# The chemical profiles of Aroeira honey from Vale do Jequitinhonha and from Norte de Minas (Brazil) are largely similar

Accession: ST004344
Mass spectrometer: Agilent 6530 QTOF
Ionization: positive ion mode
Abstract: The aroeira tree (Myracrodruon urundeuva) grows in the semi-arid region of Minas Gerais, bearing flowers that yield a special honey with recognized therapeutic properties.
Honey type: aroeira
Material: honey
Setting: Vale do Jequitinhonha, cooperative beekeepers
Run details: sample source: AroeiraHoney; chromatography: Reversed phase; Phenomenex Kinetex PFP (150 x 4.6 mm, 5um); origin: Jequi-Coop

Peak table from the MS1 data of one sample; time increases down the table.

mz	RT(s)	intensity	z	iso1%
268.122	708	2.7e3	-	-
111.043	708	2.4e3	-	-
253.105	708	1.8e3	-	-
355.173	708	1.4e3	-	-
210.149	708	1.3e3	-	-
384.194	708	1.1e3	-	-
194.117	708	1.0e3	-	-
362.148	708	9.7e2	-	-
209.118	709	3.2e3	-	-
289.100	709	3.1e3	-	-
181.122	709	2.9e3	-	-
369.152	709	2.9e3	1	27
246.206	709	2.6e3	-	-
163.113	709	1.8e3	-	-
136.022	709	1.5e3	-	-
151.113	709	1.1e3	-	-
228.157	709	9.8e2	-	-
336.108	709	9.4e2	-	-
316.116	709	3.1e3	-	-
303.143	709	1.2e3	-	-
235.094	709	1.1e3	-	-
397.140	709	1.0e3	-	-
186.127	709	9.6e2	-	-
315.106	710	3.3e3	-	-
282.112	710	2.1e3	-	-
149.095	710	1.6e3	-	-
263.120	710	1.1e3	-	-
299.060	710	1.0e3	-	-
243.157	710	2.4e3	-	-
136.112	710	2.2e3	-	-
317.121	710	1.6e3	-	-
261.131	710	1.5e3	-	-
116.930	710	1.1e3	-	-
234.148	710	1.1e3	-	-
235.131	710	9.8e2	-	-
428.231	711	2.9e3	2	53
275.119	711	1.8e3	-	-
159.083	711	1.7e3	-	-
211.088	711	1.5e3	-	-
405.245	711	1.2e3	-	-
